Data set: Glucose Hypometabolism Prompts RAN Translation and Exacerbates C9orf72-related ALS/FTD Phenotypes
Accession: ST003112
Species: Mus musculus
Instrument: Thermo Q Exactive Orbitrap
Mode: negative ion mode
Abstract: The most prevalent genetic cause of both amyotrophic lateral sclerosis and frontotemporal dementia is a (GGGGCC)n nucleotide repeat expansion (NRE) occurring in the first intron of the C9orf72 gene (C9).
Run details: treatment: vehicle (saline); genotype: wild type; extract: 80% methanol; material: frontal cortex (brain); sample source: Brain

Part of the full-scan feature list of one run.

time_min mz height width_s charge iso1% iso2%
15.01 273.022 3.0e4 21 - - -
15.01 180.066 2.4e4 22 - - -
15.01 122.033 2.4e4 158 - - -
15.01 159.102 2.4e4 14 - - -
15.03 191.090 1.6e5 8 - - -
15.03 190.951 1.2e5 33 1 9 -
15.03 173.017 5.4e4 13 - - -
15.03 295.003 3.4e4 10 - - -
15.03 310.978 3.1e4 21 - - -
15.03 113.061 2.8e4 269 - - -
15.03 405.028 2.2e4 9 - - -
15.03 173.070 2.2e4 9 - - -
15.05 217.003 1.4e5 286 1 10 -
15.05 201.025 1.0e5 295 - - -
15.05 135.031 5.2e4 47 - - -
15.05 273.010 4.9e4 13 - - -
15.05 173.015 4.1e4 13 - - -
15.05 158.989 2.0e4 15 - - -
15.07 449.951 4.8e4 54 - - -
15.07 232.988 2.7e4 12 - - -
15.07 180.030 2.3e4 27 - - -
15.09 293.997 3.0e5 45 - - -
15.09 270.101 1.8e5 310 - - -
15.09 217.016 4.5e4 26 - - -
15.09 332.960 2.4e4 14 - - -
15.12 115.040 2.1e5 157 - - -
15.12 191.031 1.1e5 35 - - -
15.12 191.003 4.2e4 30 - - -
15.12 191.047 2.7e4 8 - - -
15.12 185.118 2.2e4 168 - - -
15.12 89.047 2.2e4 37 - - -
15.12 310.966 2.1e4 10 - - -
15.14 122.025 1.8e5 57 - - -
15.14 128.030 2.8e4 35 - - -
15.14 190.989 2.3e4 30 - - -
15.16 374.965 8.4e4 32 - - -
15.16 296.990 3.6e4 35 - - -
15.18 175.024 2.8e5 15 1 7 -
15.18 450.948 1.6e5 61 1 25 -
15.18 187.097 3.9e4 306 - - -
15.18 191.038 3.7e4 28 - - -
15.18 376.099 2.1e4 13 - - -
15.20 121.031 3.6e5 300 - - -
15.20 174.992 4.7e4 267 - - -
15.20 145.014 2.5e4 62 - - -
15.22 127.004 6.8e4 233 - - -
15.22 125.900 3.5e4 17 - - -
15.22 444.068 3.3e4 9 - - -
15.22 179.045 3.2e4 270 - - -
15.25 172.958 2.6e5 8 - - -
15.25 157.014 3.0e4 21 - - -
15.25 223.024 3.0e4 17 - - -
15.25 190.659 2.9e4 26 - - -
15.27 137.003 1.7e5 97 - - -
15.27 484.048 1.4e5 13 1 21 -
15.27 209.008 4.1e4 18 - - -
15.31 115.015 2.6e4 263 - - -
15.33 125.900 4.2e4 6 - - -
15.35 638.030 5.5e4 14 - - -
15.37 318.511 7.6e4 15 - - -
15.37 269.518 7.2e4 19 - - -
15.37 271.081 4.6e4 20 - - -
15.37 636.178 3.2e4 10 - - -
15.37 337.110 3.2e4 21 - - -
15.39 255.107 1.5e5 20 - - -
15.39 308.507 7.5e4 15 2 34 -
15.39 260.513 4.5e4 17 - - -
15.39 293.063 3.6e4 22 - - -
15.41 135.031 3.7e4 40 - - -
15.41 174.101 3.2e4 22 - - -
15.41 362.084 2.1e4 13 - - -
15.44 191.012 1.6e5 17 - - -
15.44 131.082 1.4e5 20 - - -
15.44 191.088 7.7e4 44 - - -
15.44 156.077 2.1e4 15 - - -
15.46 125.900 3.8e4 6 - - -
15.46 149.024 3.2e4 268 - - -
15.48 320.978 2.6e5 13 1 7 -
15.48 159.985 1.2e5 12 - - -
15.48 137.035 8.9e4 232 - - -
15.48 342.960 3.3e4 14 - - -
15.48 138.987 2.3e4 125 - - -
15.50 89.027 2.7e4 10 - - -
15.50 152.071 2.6e4 142 - - -
15.52 128.040 3.0e4 28 - - -
15.54 386.033 1.1e5 15 - - -
15.56 138.985 3.9e4 12 - - -
15.59 98.967 5.8e4 190 - - -
15.59 125.900 3.2e4 12 - - -
15.59 150.056 3.0e4 306 - - -
15.59 89.002 2.2e4 55 - - -
15.59 119.001 2.1e4 42 - - -
15.61 161.009 8.9e4 14 - - -
15.61 132.982 2.0e4 42 - - -
15.63 338.988 3.1e5 18 1 7 -
15.63 174.947 2.2e5 47 - - -
15.63 521.983 8.1e4 25 - - -
15.63 253.924 2.4e4 24 - - -
15.65 154.965 2.1e5 21 - - -
15.65 330.901 5.6e4 37 1 22 -
